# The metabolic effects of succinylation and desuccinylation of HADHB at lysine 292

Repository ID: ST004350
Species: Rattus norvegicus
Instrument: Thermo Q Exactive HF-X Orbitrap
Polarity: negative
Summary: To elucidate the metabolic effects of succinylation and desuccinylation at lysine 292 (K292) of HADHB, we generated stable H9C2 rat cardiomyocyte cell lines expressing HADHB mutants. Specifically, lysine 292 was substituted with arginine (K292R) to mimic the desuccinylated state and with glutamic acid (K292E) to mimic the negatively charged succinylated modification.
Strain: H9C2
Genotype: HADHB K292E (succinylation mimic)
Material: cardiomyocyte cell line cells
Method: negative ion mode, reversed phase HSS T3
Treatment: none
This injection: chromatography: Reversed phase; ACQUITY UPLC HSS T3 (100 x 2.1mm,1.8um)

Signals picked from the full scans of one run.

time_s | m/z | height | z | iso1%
531 | 109.0284 | 3.7e5 | - | -
532 | 168.8355 | 7.9e5 | - | -
532 | 194.9553 | 4.9e5 | - | -
533 | 164.8350 | 2.1e6 | - | -
533 | 172.8300 | 8.4e5 | - | -
533 | 137.9857 | 7.5e5 | - | -
533 | 255.8218 | 6.5e5 | - | -
533 | 158.8455 | 4.6e5 | - | -
533 | 108.9009 | 3.9e5 | - | -
533 | 197.8077 | 3.5e6 | - | -
533 | 170.8326 | 1.3e6 | - | -
533 | 221.8523 | 1.1e6 | - | -
533 | 154.9739 | 7.7e5 | - | -
533 | 155.8648 | 7.6e5 | - | -
533 | 229.0112 | 3.8e5 | - | -
534 | 177.9119 | 3.7e6 | - | -
534 | 195.8100 | 3.0e6 | - | -
534 | 199.8043 | 1.6e6 | - | -
534 | 153.8678 | 1.1e6 | - | -
534 | 119.9459 | 9.4e5 | - | -
534 | 174.8861 | 9.3e5 | - | -
534 | 312.4634 | 7.7e5 | - | -
534 | 179.8404 | 7.6e5 | - | -
534 | 257.8189 | 7.6e5 | - | -
534 | 273.9759 | 7.0e5 | - | -
534 | 141.9350 | 6.4e5 | - | -
534 | 199.9622 | 5.6e5 | - | -
534 | 203.8856 | 5.3e5 | - | -
534 | 156.9435 | 4.5e5 | - | -
534 | 100.9249 | 4.4e5 | - | -
534 | 208.9191 | 4.2e5 | - | -
534 | 135.8938 | 4.0e5 | - | -
534 | 96.9548 | 4.0e5 | - | -
534 | 187.0608 | 3.9e5 | - | -
535 | 146.9652 | 5.1e6 | - | -
535 | 134.8935 | 2.6e6 | - | -
535 | 216.8531 | 1.7e6 | - | -
535 | 179.9090 | 1.2e6 | - | -
535 | 219.8545 | 1.2e6 | - | -
535 | 136.8908 | 9.0e5 | - | -
535 | 627.9284 | 8.1e5 | - | -
535 | 177.8442 | 6.5e5 | - | -
535 | 262.9590 | 6.5e5 | - | -
535 | 156.9245 | 6.2e5 | - | -
535 | 115.9196 | 5.7e5 | - | -
535 | 243.8991 | 4.9e5 | - | -
535 | 127.0138 | 4.6e5 | - | -
536 | 99.9247 | 3.6e6 | - | -
536 | 198.9310 | 1.1e6 | - | -
536 | 506.9174 | 1.0e6 | - | -
536 | 611.9477 | 8.0e5 | - | -
536 | 161.9126 | 7.1e5 | - | -
536 | 283.4689 | 5.8e5 | - | -
536 | 181.9461 | 5.2e5 | - | -
536 | 78.9608 | 4.8e5 | - | -
536 | 282.9656 | 4.1e6 | - | -
536 | 196.8939 | 2.9e6 | - | -
536 | 529.9474 | 1.9e6 | - | -
536 | 143.9901 | 9.6e5 | - | -
536 | 274.4726 | 8.1e5 | - | -
536 | 525.9376 | 5.2e5 | - | -
536 | 236.8871 | 4.7e5 | - | -
536 | 414.9021 | 4.0e5 | - | -
536 | 283.2442 | 4.0e5 | - | -
537 | 294.4805 | 4.9e6 | 2 | 19
537 | 332.8992 | 1.4e6 | - | -
537 | 255.0286 | 6.9e5 | - | -
537 | 215.0123 | 4.9e5 | - | -
537 | 300.4340 | 4.6e5 | - | -
537 | 216.9766 | 4.0e5 | - | -
537 | 232.8687 | 3.9e5 | - | -
538 | 273.4743 | 2.9e6 | - | -
538 | 563.9488 | 8.5e5 | - | -
539 | 290.9332 | 6.7e5 | - | -
539 | 213.0172 | 4.8e5 | - | -
539 | 135.9698 | 4.4e5 | - | -
539 | 113.0539 | 4.3e5 | - | -
539 | 194.9876 | 4.3e5 | - | -
539 | 252.9539 | 4.1e5 | - | -
539 | 315.9811 | 3.8e5 | - | -
539 | 260.9734 | 4.0e5 | - | -
539 | 227.9302 | 3.8e5 | - | -
540 | 165.0181 | 6.7e5 | - | -
540 | 268.8687 | 4.4e5 | - | -
541 | 225.9329 | 8.0e5 | - | -
541 | 262.4626 | 5.3e5 | - | -
541 | 213.9019 | 4.2e5 | - | -
542 | 549.9553 | 1.0e6 | - | -
542 | 627.9200 | 7.3e5 | - | -
542 | 281.4717 | 4.4e5 | - | -
542 | 524.9286 | 3.1e6 | - | -
542 | 138.9978 | 1.5e6 | - | -
542 | 406.9363 | 1.0e6 | - | -
543 | 187.8597 | 3.6e6 | - | -
543 | 140.9941 | 1.7e6 | - | -
543 | 211.9046 | 1.4e6 | - | -
543 | 523.9428 | 9.8e5 | - | -
543 | 310.8346 | 9.3e5 | - | -
543 | 244.8977 | 6.4e5 | - | -
543 | 404.8296 | 5.6e5 | - | -
543 | 243.8992 | 5.5e5 | - | -
543 | 216.8775 | 4.3e5 | - | -
543 | 208.9135 | 4.3e5 | - | -
543 | 316.4200 | 3.7e5 | - | -
544 | 548.9580 | 1.8e6 | - | -
544 | 235.9494 | 1.4e6 | - | -
544 | 364.9258 | 1.2e6 | - | -
544 | 330.4449 | 7.3e5 | - | -
544 | 116.9198 | 6.5e5 | - | -
544 | 161.8745 | 5.6e5 | - | -
544 | 146.0239 | 5.3e5 | - | -
544 | 200.9539 | 5.0e5 | - | -
544 | 242.2207 | 5.0e5 | - | -
544 | 579.0244 | 4.8e5 | - | -
544 | 142.9896 | 4.3e5 | - | -
544 | 340.8810 | 4.3e5 | - | -
544 | 177.0910 | 4.0e5 | - | -
544 | 153.0547 | 4.0e5 | - | -
545 | 292.9138 | 1.2e6 | - | -
545 | 214.8793 | 1.1e6 | - | -
545 | 230.8679 | 8.7e5 | - | -
545 | 309.4579 | 6.2e5 | - | -
545 | 606.0750 | 5.6e5 | - | -
545 | 182.0126 | 3.8e5 | - | -
545 | 189.8572 | 2.4e6 | - | -
545 | 313.4570 | 1.4e6 | - | -
545 | 422.9325 | 7.0e5 | - | -
545 | 164.9400 | 4.0e5 | - | -
546 | 116.9370 | 9.3e5 | - | -
546 | 159.8778 | 7.7e5 | - | -
546 | 384.8699 | 6.8e5 | - | -
546 | 403.5555 | 4.1e5 | - | -
547 | 261.9612 | 2.9e6 | - | -
547 | 301.9433 | 8.9e5 | - | -
547 | 222.8417 | 7.9e5 | - | -
547 | 279.4497 | 5.5e5 | - | -
547 | 535.8716 | 4.6e5 | - | -
547 | 197.8944 | 4.0e5 | - | -
547 | 126.0182 | 3.8e5 | - | -
548 | 382.5501 | 3.9e5 | - | -
548 | 183.9223 | 3.8e5 | - | -
548 | 224.8389 | 5.0e5 | - | -
548 | 297.9444 | 4.9e5 | - | -
549 | 289.0093 | 1.6e6 | - | -
549 | 96.9757 | 8.5e5 | - | -
550 | 215.9815 | 4.5e5 | - | -
551 | 308.8873 | 8.4e5 | - | -
551 | 155.0259 | 3.8e5 | - | -
551 | 366.9241 | 3.7e5 | - | -
553 | 271.9396 | 6.8e5 | - | -
553 | 243.8991 | 4.1e5 | - | -
554 | 188.8620 | 7.6e5 | - | -
554 | 327.9346 | 6.7e5 | - | -
554 | 372.9865 | 3.8e5 | - | -
555 | 284.8424 | 7.4e5 | - | -
555 | 116.9371 | 7.3e5 | - | -
556 | 151.0045 | 4.0e5 | - | -
557 | 106.0397 | 2.9e6 | - | -
557 | 97.0398 | 9.1e5 | - | -
557 | 91.0283 | 4.9e5 | - | -
558 | 392.4160 | 3.8e5 | - | -
559 | 160.1411 | 1.3e6 | - | -
560 | 144.1099 | 1.3e6 | - | -
560 | 216.9274 | 1.1e6 | - | -
560 | 96.9755 | 8.5e5 | - | -
561 | 96.9782 | 4.5e5 | - | -
562 | 252.4901 | 1.5e6 | - | -
563 | 155.0454 | 4.0e5 | - | -
563 | 83.0241 | 3.7e6 | - | -
572 | 96.9772 | 6.8e5 | - | -
575 | 83.0239 | 4.9e6 | - | -
578 | 119.0379 | 4.6e5 | - | -
580 | 91.0288 | 5.6e5 | - | -
581 | 75.0077 | 1.2e6 | - | -
581 | 82.0286 | 5.2e5 | - | -
585 | 302.5328 | 7.6e5 | - | -
595 | 136.0505 | 5.2e5 | - | -
